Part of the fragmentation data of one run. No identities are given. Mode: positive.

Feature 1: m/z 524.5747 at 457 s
strong (>30%): 268.287 296.320 522.595 524.575
medium (5-30%): 269.291 297.324 506.564
weak (<5%): 254.271 270.302 272.282 282.302 300.316 507.567

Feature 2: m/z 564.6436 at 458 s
strong (>30%): 564.643
weak (<5%): 267.256 282.265 284.320 312.349 352.388 548.614 562.628

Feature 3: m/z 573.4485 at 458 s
strong (>30%): 317.199 573.447
medium (5-30%): 318.200 319.215 411.356
weak (<5%): 91.025 177.143 189.146 195.078 220.079 270.302 412.365 459.372 473.358 474.351 554.508 570.445 570.495 570.542 571.470 571.508 571.609

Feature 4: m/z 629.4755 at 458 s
strong (>30%): 629.475
medium (5-30%): 317.199 319.214 355.061 373.229 626.503 627.493
weak (<5%): 197.059 223.047 225.027 299.054 347.254 356.066 375.241 626.391 626.567 626.660 627.350

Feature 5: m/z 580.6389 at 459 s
strong (>30%): 580.638
medium (5-30%): 268.287 296.320 324.353 325.356 352.386 562.627 578.659
weak (<5%): 269.290 272.283 282.305 297.323 300.315 310.337 326.361 328.348 329.350 353.389 356.381 563.630 564.634

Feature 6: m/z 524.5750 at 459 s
strong (>30%): 268.287 296.320 522.595 524.574
medium (5-30%): 269.291 297.324 506.565
weak (<5%): 254.270 270.301 272.281 300.315 507.568

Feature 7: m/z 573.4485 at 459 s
strong (>30%): 317.198 573.449
medium (5-30%): 318.203 319.214 571.475
weak (<5%): 97.036 109.074 123.015 139.088 164.091 195.077 279.216 283.252 320.213 411.360 473.358 536.572 570.480 570.515 570.593 571.360 571.557

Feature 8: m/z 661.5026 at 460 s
strong (>30%): 661.501
medium (5-30%): 193.105 349.223 383.237 405.252 491.373 495.264 658.509 658.560 659.501 659.594
weak (<5%): 67.021 95.056 107.058 155.083 191.086 235.114 237.097 350.233 439.199 551.328 658.418

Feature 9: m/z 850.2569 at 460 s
strong (>30%): 299.051 355.061 356.061 359.020 371.095
medium (5-30%): 223.047 225.027 281.038 284.997 300.050 341.010 357.059 358.062 360.021 372.093 373.085 429.083 430.083 445.114 646.475 846.626 847.620

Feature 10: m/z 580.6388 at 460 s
strong (>30%): 580.639
medium (5-30%): 268.287 296.320 324.353 325.357 352.386 562.629 578.659
weak (<5%): 269.291 272.283 282.303 297.324 300.315 301.318 310.337 326.361 328.348 329.351 353.388 356.381 563.630 564.637

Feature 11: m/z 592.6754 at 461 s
strong (>30%): 592.675
weak (<5%): 282.305 284.320 296.320 338.371 340.385 352.383 576.645 589.430 589.477 590.480 590.540 590.659

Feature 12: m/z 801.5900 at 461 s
strong (>30%): 801.588
medium (5-30%): 335.212 545.343 629.480 633.505 798.567 799.575
weak (<5%): 109.073 184.054 227.114 277.208 489.350 503.370 519.359 546.355 547.375 587.414 655.493 673.467 783.578 799.689 799.737

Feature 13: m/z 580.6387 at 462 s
strong (>30%): 580.639
medium (5-30%): 268.287 296.320 324.353 352.386 562.628 578.658
weak (<5%): 269.291 272.283 282.303 297.323 300.315 301.320 310.335 325.356 326.359 328.348 353.388 356.379 563.630 564.635

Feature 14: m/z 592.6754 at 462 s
strong (>30%): 592.675
weak (<5%): 282.303 284.313 296.322 338.369 340.384 352.387 576.638 589.440 589.489 590.489 590.661

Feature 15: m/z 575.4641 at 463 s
strong (>30%): 268.288 296.321 319.215 324.353 352.386 562.628 575.463
medium (5-30%): 300.316 310.335 317.198 320.216 328.348 573.447
weak (<5%): 71.053 254.271 272.284 282.302 294.301 297.326 356.382 572.512 573.524

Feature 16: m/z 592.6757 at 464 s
strong (>30%): 592.675
weak (<5%): 282.305 284.320 296.318 338.369 340.386 352.384 576.637 589.440 590.488 590.659

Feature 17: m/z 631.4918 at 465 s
strong (>30%): 629.373 631.491
medium (5-30%): 319.213
weak (<5%): 313.262 320.216 321.226 349.227 375.244 629.502 629.543

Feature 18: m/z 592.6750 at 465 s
strong (>30%): 592.675
weak (<5%): 267.255 282.304 284.318 296.322 338.372 340.384 352.384 576.639 589.438 590.489 590.550 590.659

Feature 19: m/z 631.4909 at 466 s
strong (>30%): 629.372 631.491
medium (5-30%): 319.215
weak (<5%): 313.263 320.217 321.230 375.244 377.258 629.502 629.544

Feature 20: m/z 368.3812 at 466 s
strong (>30%): 368.380
weak (<5%): 88.046 97.071 102.063 123.019 219.089

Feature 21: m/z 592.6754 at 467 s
strong (>30%): 592.675
weak (<5%): 267.260 282.306 284.320 296.323 338.370 340.387 352.386 576.644 590.440 590.492 590.659

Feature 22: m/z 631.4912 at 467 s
strong (>30%): 629.374 631.491
medium (5-30%): 319.214
weak (<5%): 313.265 320.217 321.230 375.245 376.247 474.308 530.371 629.483 629.543

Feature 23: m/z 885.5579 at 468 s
strong (>30%): 885.558
medium (5-30%): 547.231 575.266 607.254 825.535
weak (<5%): 533.259 576.277 577.263 579.260 591.258 593.281 594.279 606.253 608.261 609.271 826.542 827.546 828.559 881.641 882.615 883.626 883.688

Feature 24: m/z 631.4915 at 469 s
strong (>30%): 629.374 631.492
medium (5-30%): 319.215 375.243
weak (<5%): 313.264 320.216 321.230 376.248 377.258 474.309 530.372 586.436 629.502 629.543

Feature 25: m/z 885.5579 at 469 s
strong (>30%): 885.557
medium (5-30%): 533.255 547.229 575.261 576.266 593.272 607.258 827.555 883.623
weak (<5%): 515.241 547.275 591.255 594.279 606.268 608.253 609.271 825.532 826.536 881.638 882.636 883.699

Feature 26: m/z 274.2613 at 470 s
strong (>30%): 274.260
medium (5-30%): 88.046 106.060 148.068 212.223 230.231 254.231 256.254 257.253 272.247

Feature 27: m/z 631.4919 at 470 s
strong (>30%): 631.490
medium (5-30%): 319.214 375.245 629.372
weak (<5%): 195.079 207.080 313.262 320.218 321.229 349.224 376.247 418.250 474.309 475.313 530.374 531.377 586.439 587.438 628.596 629.494 629.545 629.637

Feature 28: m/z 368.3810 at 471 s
strong (>30%): 368.382
medium (5-30%): 284.281
weak (<5%): 137.031

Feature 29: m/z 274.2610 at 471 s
strong (>30%): 274.261
medium (5-30%): 88.045 102.063 106.059 230.232 254.233 256.250

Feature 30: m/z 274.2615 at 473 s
strong (>30%): 274.261
medium (5-30%): 88.045 102.062 106.059 230.120 230.229 254.231 256.248
weak (<5%): 70.032 255.236

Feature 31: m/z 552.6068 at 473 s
strong (>30%): 296.320 552.607
medium (5-30%): 297.323 300.315 534.596 550.626
weak (<5%): 268.287 282.303 298.327 301.320 324.353 535.599

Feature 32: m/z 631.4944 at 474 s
strong (>30%): 319.215 474.310 530.377 631.492
medium (5-30%): 320.218 375.243 418.249 475.311 531.381 586.436 587.441 629.475 629.505 629.545
weak (<5%): 121.038 321.230 355.064 371.094 628.509 628.571 629.322 629.625

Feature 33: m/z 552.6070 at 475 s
strong (>30%): 296.320 552.606
medium (5-30%): 297.323 300.315 534.595 550.626
weak (<5%): 268.287 282.303 298.329 301.319 324.353 535.599

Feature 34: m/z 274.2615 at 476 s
strong (>30%): 274.261
medium (5-30%): 88.046 230.230 254.234 256.250 257.253
weak (<5%): 139.055 272.248

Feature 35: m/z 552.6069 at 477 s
strong (>30%): 296.320 552.606
medium (5-30%): 297.323 300.315 534.595 550.627
weak (<5%): 268.288 282.304 298.327 301.318 324.353 535.599

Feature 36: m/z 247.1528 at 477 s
strong (>30%): 124.061
medium (5-30%): 107.033 125.065 148.063 165.093
weak (<5%): 66.002 189.094

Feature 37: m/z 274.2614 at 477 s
strong (>30%): 274.261
medium (5-30%): 88.046 106.059 230.122 254.232 256.250 272.251
weak (<5%): 102.063 124.062 230.233

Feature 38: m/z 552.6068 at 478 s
strong (>30%): 296.320 552.607
medium (5-30%): 297.323 300.315 534.595 550.627
weak (<5%): 268.286 282.304 298.327 301.320 324.351 535.599

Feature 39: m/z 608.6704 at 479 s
strong (>30%): 608.671
medium (5-30%): 296.320 352.386 353.389 590.659
weak (<5%): 282.302 297.324 298.327 300.315 324.353 338.370 354.391 356.381 357.386 591.663 592.666 606.655

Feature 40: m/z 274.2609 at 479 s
strong (>30%): 274.262
medium (5-30%): 88.046 106.060 230.232 254.234 256.250
weak (<5%): 148.064

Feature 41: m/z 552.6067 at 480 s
strong (>30%): 296.320 552.607
medium (5-30%): 297.324 300.315 534.596 550.627
weak (<5%): 268.287 282.303 301.318 324.352 535.599

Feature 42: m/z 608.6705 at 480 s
strong (>30%): 608.670
medium (5-30%): 296.320 352.386 353.389 590.660
weak (<5%): 282.304 297.324 300.315 324.352 338.369 354.393 356.380 591.661 592.666 606.655

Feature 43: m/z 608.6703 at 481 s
strong (>30%): 608.670
medium (5-30%): 296.320 352.385 353.389 590.659
weak (<5%): 282.303 297.323 300.314 301.318 324.353 338.370 354.392 356.379 357.383 591.663 592.662 606.654

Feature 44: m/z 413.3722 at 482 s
strong (>30%): 97.036 109.037 413.374
medium (5-30%): 81.038 95.056 107.058 109.074 110.042 119.058 123.053 133.080 145.075 149.110 159.094 163.088 163.125 173.114 187.129 241.179 255.196 395.361 410.427

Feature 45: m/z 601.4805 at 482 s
strong (>30%): 317.198 601.480
medium (5-30%): 275.111 296.319 318.199 319.211 335.204 582.542 598.470 598.593 599.434 599.491 599.539
weak (<5%): 93.042 105.041 267.257 282.266 352.386 598.442

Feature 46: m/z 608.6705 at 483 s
strong (>30%): 608.670
medium (5-30%): 296.320 352.386 353.388 590.659
weak (<5%): 282.304 297.324 298.326 300.316 301.318 324.353 338.370 354.392 356.381 357.385 591.663 592.666 606.655

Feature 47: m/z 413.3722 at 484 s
strong (>30%): 97.035 109.038 413.372
medium (5-30%): 95.057 98.040 109.075 110.042 119.058 123.057 135.092 145.077 149.109 161.112 177.108 187.129 213.146 241.181 255.198 395.358 410.429 411.359 411.433

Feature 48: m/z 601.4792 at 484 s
strong (>30%): 317.198 601.480
medium (5-30%): 123.091 275.113 282.266 294.306 318.203 319.215 349.324 352.383 501.399 598.518 598.630 599.507 599.583
weak (<5%): 135.079 311.285

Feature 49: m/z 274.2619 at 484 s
strong (>30%): 274.261
medium (5-30%): 70.033 102.063 230.232 254.233 256.250 272.247
weak (<5%): 106.060 257.251

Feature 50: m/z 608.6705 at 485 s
strong (>30%): 608.670
medium (5-30%): 296.320 297.324 352.385 353.389 590.659
weak (<5%): 282.303 300.315 301.319 324.354 338.369 354.394 356.381 357.384 591.662 592.668 606.656

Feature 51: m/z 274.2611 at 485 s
strong (>30%): 274.261
medium (5-30%): 102.063 254.235 256.249
weak (<5%): 88.044 257.252

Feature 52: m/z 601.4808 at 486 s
strong (>30%): 317.199 601.479
medium (5-30%): 294.302 303.221 318.203 319.213 347.208 588.634 598.533 598.602 599.526 599.593
weak (<5%): 352.379 581.515

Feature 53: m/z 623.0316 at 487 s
strong (>30%): 477.984 540.003 558.015 623.031
medium (5-30%): 267.253 296.321 323.321 331.945 351.952 353.948 393.964 413.971 415.969 455.984 475.990 541.009
weak (<5%): 287.937 289.932 290.913 291.929 373.955 478.987

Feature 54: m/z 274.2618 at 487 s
strong (>30%): 274.261
medium (5-30%): 106.059 254.231 256.248 272.243
weak (<5%): 88.045 148.064 212.218

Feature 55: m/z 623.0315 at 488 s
strong (>30%): 477.987 540.004 558.014 623.031
medium (5-30%): 267.255 291.926 323.321 331.945 351.953 353.946 393.965 413.969 415.967 455.983 457.983 475.991 541.010
weak (<5%): 268.257 269.926 296.322 333.937 395.963

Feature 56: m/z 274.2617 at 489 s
strong (>30%): 274.261
medium (5-30%): 86.030 88.046 100.047 106.058 212.223 254.234 256.249
weak (<5%): 102.062 230.123 230.231 257.253

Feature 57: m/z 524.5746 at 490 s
strong (>30%): 268.287 296.320 522.595 524.575
medium (5-30%): 269.290 297.323 506.563
weak (<5%): 270.299 272.282 282.304 300.314 507.567

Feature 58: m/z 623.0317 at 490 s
strong (>30%): 477.986 540.005 623.031
medium (5-30%): 267.258 289.930 296.320 323.321 331.944 351.952 393.964 413.967 415.967 455.983 475.989 541.005 558.013
weak (<5%): 245.924 352.386 356.382 373.957 416.955 457.980

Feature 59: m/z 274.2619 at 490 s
strong (>30%): 274.262
medium (5-30%): 88.045 100.048 106.057 149.049 191.067 212.221 254.234 256.249

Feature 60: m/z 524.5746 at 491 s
strong (>30%): 268.287 296.320 522.595 524.574
medium (5-30%): 269.291 297.324 506.564
weak (<5%): 270.301 272.282 282.304 300.315 507.566

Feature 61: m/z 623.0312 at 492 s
strong (>30%): 477.986 540.004 623.032
medium (5-30%): 267.253 323.320 331.944 351.949 352.387 393.962 413.971 415.967 455.981 475.990 478.986 541.006 558.013
weak (<5%): 287.934 289.932 291.928 324.326 457.976 620.644

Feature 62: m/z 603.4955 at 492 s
strong (>30%): 296.320 352.386 590.661
medium (5-30%): 300.314 319.212 338.372 356.377 601.485 601.546 603.496
weak (<5%): 282.302 294.305 324.355 350.369 353.392 588.640 589.653 600.528 601.373

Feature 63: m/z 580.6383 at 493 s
strong (>30%): 580.638
medium (5-30%): 268.287 296.320 324.353 352.385 562.627 578.659
weak (<5%): 269.290 272.282 282.304 297.324 300.315 301.319 310.337 325.356 326.360 328.348 338.370 353.389 356.381 563.631 564.635

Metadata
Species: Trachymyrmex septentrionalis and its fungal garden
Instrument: impact HD
Study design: Extracts of Trachymyrmex septentrionalis fungus gardens were collected on sampling trips in New Jersey (2017) and North Carolina (2019) and profiled by LC-MS/MS. The design is observational, comparing sampling region and garden chamber, with blanks, QC and standards included.
Sample: material: fungus garden; extract: dichloromethane:methanol 2:1; latitude and longitude as deposited: 39.71 N, 74.56 W
Study: Trachymyrmex septentrionalis fungus gardens - NJ2017-NC2019
